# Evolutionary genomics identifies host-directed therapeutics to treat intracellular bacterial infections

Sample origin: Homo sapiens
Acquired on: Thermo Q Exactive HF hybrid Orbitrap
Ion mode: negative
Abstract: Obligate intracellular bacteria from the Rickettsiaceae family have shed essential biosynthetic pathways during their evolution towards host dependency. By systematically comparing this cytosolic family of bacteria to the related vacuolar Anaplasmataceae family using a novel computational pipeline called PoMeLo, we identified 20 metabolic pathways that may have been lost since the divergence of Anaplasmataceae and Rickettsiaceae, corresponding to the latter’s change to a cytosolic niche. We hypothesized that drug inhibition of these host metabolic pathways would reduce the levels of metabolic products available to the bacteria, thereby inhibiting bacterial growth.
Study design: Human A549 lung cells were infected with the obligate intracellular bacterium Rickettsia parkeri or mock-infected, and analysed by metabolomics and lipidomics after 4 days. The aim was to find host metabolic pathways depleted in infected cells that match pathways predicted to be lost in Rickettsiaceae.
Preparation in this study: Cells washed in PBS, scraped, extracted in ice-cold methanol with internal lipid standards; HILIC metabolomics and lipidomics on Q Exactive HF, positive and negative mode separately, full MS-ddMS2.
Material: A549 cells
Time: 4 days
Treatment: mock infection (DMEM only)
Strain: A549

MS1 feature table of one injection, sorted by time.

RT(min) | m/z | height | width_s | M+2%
3.79 | 269.0181 | 3.9e5 | 13 | -
3.79 | 371.0532 | 3.2e5 | 9 | -
3.79 | 260.9703 | 2.6e5 | 16 | -
3.79 | 308.9980 | 2.2e5 | 44 | -
3.79 | 276.9918 | 1.6e5 | 23 | -
3.79 | 391.8864 | 1.4e5 | 10 | -
3.79 | 307.0021 | 1.2e5 | 12 | -
3.79 | 173.0455 | 1.1e5 | 9 | -
3.79 | 349.0713 | 6.5e5 | 7 | -
3.79 | 117.0106 | 2.5e5 | 4 | -
3.80 | 117.0140 | 8.6e5 | 3 | -
3.80 | 146.9659 | 1.0e5 | 19 | -
3.81 | 89.0398 | 9.8e5 | 8 | -
3.81 | 74.0329 | 1.1e5 | 5 | -
3.81 | 231.0123 | 2.6e5 | 9 | -
3.81 | 275.8654 | 1.6e5 | 9 | -
3.81 | 287.9575 | 1.5e5 | 7 | -
3.81 | 393.8831 | 1.4e5 | 9 | -
3.81 | 117.3769 | 1.3e5 | 5 | -
3.81 | 250.9948 | 1.2e5 | 6 | -
3.81 | 116.6634 | 1.2e5 | 5 | -
3.82 | 206.9153 | 5.8e5 | 14 | -
3.83 | 288.9654 | 4.8e5 | 9 | -
3.83 | 185.0067 | 3.2e5 | 12 | -
3.83 | 235.0459 | 2.7e5 | 8 | -
3.83 | 271.9630 | 1.7e5 | 9 | -
3.83 | 387.0265 | 1.2e5 | 12 | -
3.83 | 136.8630 | 9.7e4 | 23 | -
3.84 | 216.9444 | 9.9e5 | 9 | -
3.84 | 89.0404 | 9.4e5 | 3 | -
3.84 | 187.8609 | 4.8e5 | 43 | -
3.84 | 201.9969 | 3.8e5 | 14 | -
3.84 | 113.0074 | 1.1e5 | 12 | -
3.84 | 243.8811 | 3.1e5 | 10 | -
3.84 | 235.9185 | 1.3e5 | 5 | -
3.84 | 244.8890 | 1.3e5 | 11 | -
3.84 | 174.0771 | 1.0e5 | 11 | -
3.85 | 273.0021 | 4.9e5 | 10 | -
3.85 | 241.8842 | 4.5e5 | 10 | -
3.85 | 247.0008 | 1.4e5 | 4 | -
3.85 | 177.0419 | 1.3e5 | 10 | -
3.85 | 310.9474 | 1.0e5 | 10 | -
3.86 | 117.0154 | 9.4e5 | 3 | -
3.86 | 117.0259 | 4.8e5 | 7 | -
3.86 | 208.9121 | 1.8e5 | 11 | -
3.86 | 291.0076 | 2.2e5 | 41 | -
3.86 | 100.0121 | 1.6e5 | 7 | -
3.86 | 134.8946 | 1.3e5 | 18 | -
3.86 | 128.9969 | 1.2e5 | 35 | -
3.86 | 196.8113 | 1.1e5 | 29 | -
3.87 | 281.8549 | 8.8e5 | 9 | -
3.87 | 117.0270 | 3.1e5 | 5 | -
3.87 | 130.9925 | 2.9e5 | 50 | -
3.87 | 194.9886 | 2.8e5 | 24 | -
3.87 | 280.8609 | 1.6e5 | 4 | -
3.87 | 153.8686 | 1.1e5 | 9 | -
3.87 | 119.0258 | 1.1e5 | 9 | -
3.87 | 183.0662 | 1.0e5 | 16 | -
3.88 | 122.0246 | 2.4e5 | 13 | -
3.88 | 257.9475 | 2.3e5 | 12 | -
3.88 | 323.0138 | 1.6e5 | 26 | -
3.89 | 242.8920 | 1.7e5 | 13 | -
3.89 | 198.8084 | 1.2e5 | 36 | -
3.90 | 162.9823 | 2.5e5 | 23 | -
3.90 | 189.0769 | 1.9e5 | 7 | -
3.90 | 82.9719 | 1.8e5 | 56 | -
3.90 | 176.0386 | 1.1e6 | 18 | -
3.90 | 279.0090 | 1.0e5 | 13 | -
3.91 | 117.0435 | 1.1e6 | 3 | -
3.91 | 89.0095 | 7.8e5 | 10 | -
3.92 | 116.9285 | 5.7e5 | 79 | -
3.92 | 201.8020 | 5.3e5 | 48 | -
3.92 | 193.8155 | 2.7e5 | 49 | -
3.92 | 314.9869 | 1.0e5 | 12 | -
3.93 | 257.8193 | 9.1e5 | 35 | -
3.93 | 174.9779 | 6.0e5 | 17 | -
3.93 | 189.8580 | 2.7e5 | 36 | -
3.93 | 176.9749 | 2.1e5 | 16 | -
3.93 | 256.8220 | 1.0e5 | 17 | -
3.94 | 89.0386 | 2.0e5 | 3 | -
3.95 | 89.0213 | 2.6e5 | 10 | -
3.97 | 127.0011 | 1.2e5 | 4 | -
3.99 | 255.8222 | 9.9e5 | 35 | -
3.99 | 213.8893 | 6.0e5 | 17 | -
3.99 | 171.9469 | 5.0e5 | 34 | -
3.99 | 215.8862 | 3.6e5 | 16 | -
3.99 | 132.9234 | 1.5e5 | 29 | -
3.99 | 193.0869 | 1.1e5 | 31 | -
4.00 | 90.9873 | 2.4e5 | 1 | -
4.02 | 90.0280 | 1.0e6 | 2 | -
4.03 | 89.0210 | 2.2e5 | 2 | -
4.03 | 145.9235 | 1.3e5 | 34 | -
4.04 | 201.0380 | 2.5e5 | 12 | -
4.04 | 90.9879 | 2.4e5 | 3 | -
4.05 | 259.8162 | 3.3e5 | 20 | -
4.05 | 146.9830 | 2.2e5 | 11 | -
4.05 | 92.9280 | 2.2e5 | 11 | -
4.05 | 119.9469 | 1.4e5 | 13 | -
4.05 | 117.0435 | 1.3e5 | 4 | -
4.07 | 178.9203 | 2.0e5 | 13 | -
4.07 | 133.0505 | 1.1e5 | 7 | -
4.08 | 68.9957 | 3.7e5 | 29 | -
4.08 | 203.0496 | 3.4e5 | 32 | -
4.08 | 94.9251 | 1.5e5 | 11 | -
4.09 | 127.0011 | 1.2e5 | 4 | -
4.13 | 61.9883 | 1.2e6 | 8 | -
4.13 | 113.0075 | 1.0e5 | 14 | -
4.13 | 197.0568 | 1.2e6 | 12 | -
4.13 | 153.0669 | 4.6e5 | 11 | -
4.16 | 127.0010 | 1.1e5 | 2 | -
4.17 | 103.0037 | 9.9e5 | 5 | -
4.17 | 312.9687 | 5.2e5 | 7 | -
4.17 | 357.0618 | 3.0e5 | 12 | -
4.17 | 136.8774 | 1.6e5 | 17 | -
4.17 | 310.9708 | 5.1e5 | 7 | -
4.18 | 90.9871 | 2.1e5 | 6 | -
4.20 | 299.7717 | 3.4e5 | 22 | -
4.20 | 245.7524 | 2.8e5 | 17 | -
4.20 | 138.8753 | 1.6e5 | 16 | -
4.20 | 257.8387 | 1.4e5 | 19 | -
4.20 | 243.7552 | 1.1e6 | 24 | -
4.20 | 303.7665 | 2.8e5 | 23 | -
4.20 | 163.8965 | 1.4e5 | 23 | -
4.20 | 259.8364 | 1.3e5 | 19 | -
4.21 | 239.7605 | 9.0e5 | 25 | -
4.21 | 91.0193 | 2.3e5 | 4 | -
4.26 | 309.7921 | 1.1e5 | 13 | -
4.27 | 180.8270 | 3.0e5 | 18 | -
4.30 | 61.9883 | 1.3e6 | 3 | -
4.30 | 301.7693 | 5.4e5 | 23 | -
4.30 | 165.8944 | 1.5e5 | 23 | -
4.30 | 235.9260 | 2.5e5 | 73 | -
4.30 | 231.8104 | 1.9e5 | 21 | -
4.32 | 89.0263 | 1.7e5 | 1 | -
4.32 | 90.9876 | 2.4e5 | 10 | -
4.32 | 233.8082 | 2.0e5 | 24 | -
4.33 | 61.9883 | 1.2e6 | 5 | -
4.33 | 206.7891 | 1.0e6 | 25 | 48
4.33 | 204.7914 | 6.6e5 | 25 | -
4.36 | 140.9861 | 3.0e5 | 39 | -
4.38 | 148.9041 | 1.2e5 | 15 | -
4.39 | 103.0037 | 1.2e6 | 3 | -
4.39 | 182.8249 | 6.2e5 | 18 | -
4.39 | 184.8228 | 3.0e5 | 18 | -
4.39 | 267.8504 | 1.3e5 | 19 | -
4.39 | 205.9008 | 1.2e5 | 11 | -
4.39 | 91.0004 | 1.0e5 | 15 | -
4.40 | 179.8673 | 1.0e5 | 7 | -
4.41 | 177.8695 | 2.1e5 | 8 | -
4.41 | 175.8715 | 1.2e5 | 7 | -
4.42 | 292.6907 | 5.1e5 | 7 | -
4.42 | 126.9222 | 3.6e5 | 11 | -
4.42 | 158.8449 | 2.4e5 | 7 | -
4.42 | 254.7339 | 2.0e5 | 18 | -
4.42 | 224.8491 | 1.5e5 | 13 | -
4.42 | 265.8522 | 1.3e5 | 19 | -
4.42 | 375.6049 | 1.1e6 | 6 | 66
4.42 | 252.7366 | 1.0e6 | 17 | -
4.42 | 373.6071 | 8.2e5 | 5 | -
4.42 | 283.7101 | 7.3e5 | 18 | -
4.42 | 248.7410 | 6.8e5 | 17 | -
4.42 | 345.7190 | 5.1e5 | 11 | -
4.42 | 327.6597 | 4.9e5 | 8 | -
4.42 | 289.7027 | 4.7e5 | 19 | -
4.42 | 298.6844 | 4.5e5 | 8 | -
4.42 | 347.7167 | 3.8e5 | 9 | -
4.42 | 224.7628 | 3.7e5 | 16 | -
4.42 | 124.9243 | 3.3e5 | 17 | -
4.42 | 233.9320 | 2.8e5 | 6 | -
4.42 | 343.7213 | 2.5e5 | 11 | -
4.42 | 389.6689 | 2.3e5 | 5 | -
4.42 | 371.6093 | 2.3e5 | 5 | -
4.42 | 220.7668 | 2.1e5 | 15 | -
4.42 | 391.6668 | 2.1e5 | 6 | -
4.42 | 379.6009 | 1.7e5 | 6 | -
4.42 | 277.7579 | 1.7e5 | 14 | -
4.42 | 226.8470 | 1.5e5 | 11 | -
4.42 | 218.8961 | 1.4e5 | 10 | -
4.42 | 335.6505 | 1.3e5 | 6 | -
4.42 | 146.9062 | 9.9e4 | 20 | -
4.43 | 222.7648 | 4.8e5 | 17 | -
4.46 | 103.0037 | 1.1e6 | 4 | -
4.48 | 61.9883 | 1.2e6 | 3 | -
4.48 | 103.0039 | 9.9e5 | 2 | -
4.49 | 89.0053 | 1.2e5 | 48 | -
4.50 | 61.9883 | 1.2e6 | 2 | -
4.51 | 176.8173 | 1.5e5 | 9 | -
4.52 | 178.8152 | 2.5e5 | 9 | -
4.52 | 180.8129 | 1.1e5 | 9 | -
4.52 | 804.5771 | 1.0e5 | 11 | -
4.53 | 103.0037 | 7.9e5 | 8 | -
4.55 | 353.0491 | 4.3e5 | 5 | -
4.55 | 90.9883 | 2.2e5 | 4 | -
4.55 | 776.5457 | 1.4e5 | 7 | -
4.57 | 130.0332 | 2.4e5 | 10 | -
4.58 | 174.0230 | 9.4e5 | 10 | -
4.58 | 331.1335 | 1.1e5 | 24 | -
4.58 | 299.8959 | 1.0e5 | 9 | -
4.60 | 135.0106 | 2.0e5 | 50 | -
4.60 | 89.0395 | 1.3e5 | 4 | -
4.62 | 231.0445 | 7.7e5 | 16 | 5
4.62 | 127.0764 | 7.0e5 | 7 | -
4.62 | 172.0696 | 5.3e5 | 7 | -
4.62 | 185.0567 | 5.0e5 | 16 | -
4.62 | 197.0567 | 3.0e5 | 17 | -
4.63 | 267.0211 | 1.7e5 | 9 | -
4.64 | 102.9568 | 1.2e5 | 40 | -
4.65 | 103.0037 | 4.7e5 | 11 | -
4.65 | 91.0193 | 2.1e5 | 2 | -
4.65 | 89.0395 | 1.1e5 | 2 | -
4.65 | 201.8021 | 2.2e5 | 14 | -
4.66 | 199.8050 | 9.3e5 | 16 | -
4.66 | 257.8193 | 7.9e5 | 16 | -
4.66 | 255.8223 | 7.3e5 | 17 | -
4.66 | 94.9950 | 4.3e5 | 50 | -
4.66 | 259.8162 | 2.6e5 | 17 | -
4.66 | 127.0012 | 1.9e5 | 47 | -
4.66 | 195.0510 | 1.4e5 | 16 | -
4.66 | 294.0403 | 1.2e5 | 10 | -
4.66 | 192.9287 | 1.1e5 | 32 | -
4.67 | 193.8155 | 1.2e5 | 14 | -
4.68 | 91.0201 | 2.2e5 | 4 | -
4.68 | 189.9316 | 1.4e5 | 53 | -
4.68 | 214.8800 | 1.2e5 | 9 | -
4.68 | 130.0775 | 1.2e5 | 6 | -
4.71 | 134.8651 | 3.8e5 | 13 | -
4.71 | 198.0383 | 1.4e5 | 7 | -
4.71 | 89.0092 | 1.0e5 | 5 | -
4.72 | 88.0404 | 1.0e6 | 7 | -
4.72 | 187.8610 | 9.8e5 | 11 | -
4.72 | 136.8630 | 1.7e5 | 11 | -
4.72 | 275.9812 | 1.1e5 | 8 | -
4.72 | 189.8580 | 6.2e5 | 12 | -
4.72 | 132.8678 | 5.3e5 | 13 | -
4.72 | 174.0578 | 1.1e5 | 7 | -
4.74 | 91.0203 | 2.1e5 | 3 | -
4.74 | 170.8708 | 1.1e5 | 17 | -
4.75 | 164.8361 | 6.2e5 | 14 | -
4.75 | 180.8996 | 1.9e5 | 23 | -
4.75 | 509.2887 | 1.6e5 | 17 | -
4.75 | 528.2736 | 1.3e5 | 10 | -
4.75 | 158.8467 | 1.3e5 | 14 | -
4.77 | 111.0198 | 1.9e5 | 3 | -
4.77 | 140.9860 | 1.8e5 | 5 | -
4.79 | 61.9882 | 1.3e6 | 8 | -
4.80 | 374.1206 | 6.4e5 | 6 | -
4.80 | 111.0197 | 3.3e5 | 2 | -
4.80 | 347.0732 | 2.5e5 | 12 | -
4.80 | 403.9039 | 1.2e5 | 8 | -
4.82 | 242.9891 | 1.2e5 | 4 | -
4.83 | 289.1607 | 1.4e5 | 5 | -
4.84 | 173.0454 | 1.3e5 | 6 | -
4.85 | 157.0273 | 1.6e5 | 8 | -
4.86 | 167.0560 | 7.6e5 | 13 | -
4.86 | 90.9879 | 2.6e5 | 3 | -
4.86 | 91.0060 | 2.6e5 | 2 | -
4.86 | 171.0078 | 2.4e5 | 14 | -
4.86 | 242.9930 | 2.0e5 | 5 | -
4.86 | 173.9261 | 1.7e5 | 21 | -
4.86 | 405.9010 | 1.2e5 | 9 | -
4.86 | 232.9315 | 1.1e5 | 18 | -
4.87 | 333.0941 | 7.7e5 | 15 | -
4.87 | 298.8071 | 2.1e5 | 68 | -
4.87 | 311.9951 | 1.5e5 | 3 | -
4.87 | 289.1527 | 1.2e5 | 3 | -
4.87 | 360.9982 | 1.0e5 | 15 | -
4.87 | 289.0828 | 1.0e5 | 13 | -
4.87 | 418.0929 | 9.9e4 | 12 | -
4.88 | 140.0353 | 1.0e5 | 14 | -
4.88 | 312.2005 | 1.1e5 | 5 | -
4.88 | 243.0505 | 1.1e5 | 7 | -
4.89 | 135.0032 | 4.1e5 | 1 | -
4.89 | 445.1038 | 3.5e5 | 7 | -
4.89 | 167.0462 | 2.5e5 | 7 | -
4.90 | 307.0617 | 5.4e5 | 15 | -
4.90 | 201.0339 | 4.6e5 | 8 | -
4.90 | 203.0186 | 2.5e5 | 14 | -
4.90 | 389.0615 | 2.2e5 | 16 | -
4.90 | 243.0477 | 1.4e5 | 12 | -
4.90 | 152.0352 | 1.2e5 | 12 | -
4.90 | 135.0590 | 3.9e5 | 2 | -
4.90 | 311.0498 | 3.3e5 | 14 | -
4.90 | 135.0250 | 2.4e5 | 6 | -
4.90 | 234.9560 | 2.4e5 | 14 | -
4.90 | 243.1291 | 2.0e5 | 4 | -
4.90 | 289.0490 | 1.3e5 | 13 | -
4.90 | 278.9496 | 1.1e5 | 2 | -
4.91 | 288.9726 | 1.1e5 | 3 | -
4.92 | 111.0198 | 6.1e5 | 5 | -
4.92 | 243.1339 | 2.0e5 | 4 | -
4.92 | 135.0504 | 1.0e5 | 2 | -
4.92 | 280.0425 | 1.2e6 | 15 | -
4.92 | 282.0395 | 4.5e5 | 14 | -
4.92 | 92.0254 | 3.6e5 | 13 | -
4.92 | 110.0246 | 2.9e5 | 13 | -
4.92 | 358.0590 | 2.8e5 | 16 | -
4.92 | 200.0564 | 1.9e5 | 14 | -
4.92 | 423.1049 | 1.2e5 | 9 | -
4.94 | 91.0191 | 2.3e5 | 4 | -
4.94 | 136.0282 | 4.4e5 | 13 | -
4.94 | 379.1009 | 4.2e5 | 9 | -
4.94 | 342.9871 | 4.2e5 | 14 | -
4.94 | 180.0158 | 2.6e5 | 6 | -
4.94 | 60.7659 | 1.8e5 | 14 | -
4.94 | 72.2674 | 1.8e5 | 14 | -
4.94 | 371.0709 | 1.7e5 | 15 | -
4.94 | 421.0678 | 1.5e5 | 15 | -
4.94 | 328.0789 | 1.5e5 | 16 | -
4.94 | 132.0488 | 1.4e5 | 5 | -
4.94 | 72.2687 | 1.4e5 | 14 | -
4.94 | 60.7669 | 1.4e5 | 14 | -
4.95 | 311.9926 | 1.5e5 | 5 | -
4.95 | 308.0625 | 1.1e5 | 12 | -
4.95 | 332.9584 | 1.1e5 | 12 | -
4.96 | 111.0198 | 6.2e5 | 6 | -
4.96 | 339.0645 | 4.4e5 | 16 | -
4.96 | 181.0367 | 3.3e5 | 12 | -
4.96 | 388.9927 | 2.0e5 | 14 | -
4.96 | 424.0855 | 2.0e5 | 5 | -
4.96 | 78.0242 | 1.6e5 | 14 | -
4.96 | 93.0079 | 1.5e5 | 248 | -
4.96 | 312.2003 | 1.4e5 | 4 | -
4.96 | 280.9615 | 1.4e5 | 12 | -
4.96 | 69.7602 | 1.2e5 | 15 | -
4.96 | 341.0394 | 1.2e5 | 13 | -
4.96 | 244.0594 | 1.2e5 | 12 | -
4.96 | 334.0976 | 1.1e5 | 15 | -
4.96 | 279.1268 | 1.1e5 | 5 | -
4.96 | 311.9978 | 1.7e5 | 9 | -
4.97 | 90.9883 | 2.4e5 | 5 | -
4.98 | 304.0632 | 5.8e5 | 15 | -
4.98 | 303.0701 | 2.2e5 | 15 | -
4.98 | 366.0141 | 2.0e5 | 14 | -
4.99 | 266.0895 | 4.5e5 | 14 | -
5.00 | 179.0349 | 2.1e5 | 15 | -
5.00 | 412.0200 | 1.3e5 | 14 | -
5.00 | 78.0256 | 1.2e5 | 13 | -
5.00 | 329.0852 | 6.3e5 | 15 | -
5.00 | 380.0826 | 3.9e5 | 9 | -
5.00 | 356.1213 | 1.7e5 | 14 | -
5.00 | 745.5512 | 1.7e5 | 8 | -
5.01 | 87.0087 | 1.1e6 | 2 | -
5.01 | 749.5734 | 1.6e5 | 11 | -
5.03 | 126.9050 | 1.2e6 | 7 | -
5.03 | 61.9882 | 9.9e5 | 9 | -
5.03 | 748.5701 | 6.0e5 | 9 | -
5.04 | 354.1057 | 6.3e5 | 9 | -
5.05 | 94.9950 | 4.5e5 | 51 | -
5.05 | 181.0635 | 1.2e5 | 8 | -
5.06 | 719.5355 | 2.2e5 | 7 | -
5.07 | 91.0062 | 1.8e5 | 4 | -
5.07 | 61.9882 | 1.0e6 | 2 | -
5.10 | 197.8079 | 2.7e5 | 3 | -
5.10 | 255.8222 | 2.6e5 | 4 | -
5.10 | 199.8050 | 1.2e5 | 3 | -
5.10 | 259.8162 | 1.0e5 | 4 | -
5.11 | 187.8610 | 6.2e5 | 3 | -
5.11 | 164.8361 | 5.6e5 | 4 | -
5.11 | 134.8651 | 4.4e5 | 7 | -
5.11 | 189.8580 | 4.4e5 | 3 | -
5.11 | 257.8192 | 2.6e5 | 4 | -
5.11 | 195.8109 | 2.3e5 | 3 | -
5.11 | 214.8785 | 2.3e5 | 4 | -
5.11 | 158.8466 | 1.0e5 | 4 | -
5.11 | 212.8814 | 3.2e5 | 4 | -
5.11 | 229.0484 | 2.6e5 | 6 | -
5.11 | 144.9673 | 1.3e5 | 7 | -
5.11 | 264.9209 | 1.1e5 | 4 | -
5.11 | 172.8678 | 1.1e5 | 7 | -
5.15 | 126.9050 | 1.0e6 | 5 | -
5.15 | 239.0773 | 9.8e5 | 10 | -
5.15 | 162.0230 | 2.1e5 | 9 | -
5.15 | 171.9863 | 1.1e5 | 12 | -
5.15 | 87.0234 | 2.3e5 | 5 | -
5.17 | 154.9961 | 3.6e5 | 13 | -
5.17 | 90.9872 | 2.3e5 | 4 | -
5.17 | 91.0190 | 2.0e5 | 3 | -
5.17 | 197.0067 | 3.1e5 | 15 | -
5.18 | 336.0390 | 1.2e5 | 7 | -
5.18 | 228.0823 | 1.0e5 | 7 | -
5.19 | 236.1140 | 1.1e6 | 6 | -
5.19 | 278.1245 | 9.0e5 | 6 | -
5.19 | 184.0745 | 3.6e5 | 6 | 32
5.19 | 281.0878 | 3.1e5 | 8 | -
5.19 | 253.1041 | 1.9e5 | 7 | -
5.19 | 241.1194 | 1.1e5 | 8 | -
5.19 | 524.3360 | 2.8e5 | 6 | -
5.19 | 91.0200 | 2.3e5 | 8 | -
5.19 | 294.0283 | 1.1e5 | 6 | -
5.19 | 226.0852 | 2.7e5 | 8 | -
5.21 | 566.3467 | 1.0e6 | 6 | -
5.24 | 747.5668 | 9.2e5 | 4 | 12
5.24 | 789.5770 | 9.8e4 | 5 | -
5.26 | 126.9049 | 9.8e5 | 5 | -
5.26 | 232.9390 | 3.9e5 | 19 | -
5.26 | 464.3148 | 2.5e5 | 6 | -
5.26 | 274.9497 | 2.1e5 | 10 | -
5.26 | 222.9102 | 2.0e5 | 10 | -
5.27 | 540.3313 | 7.4e5 | 5 | 6
5.27 | 264.9208 | 1.8e5 | 8 | -
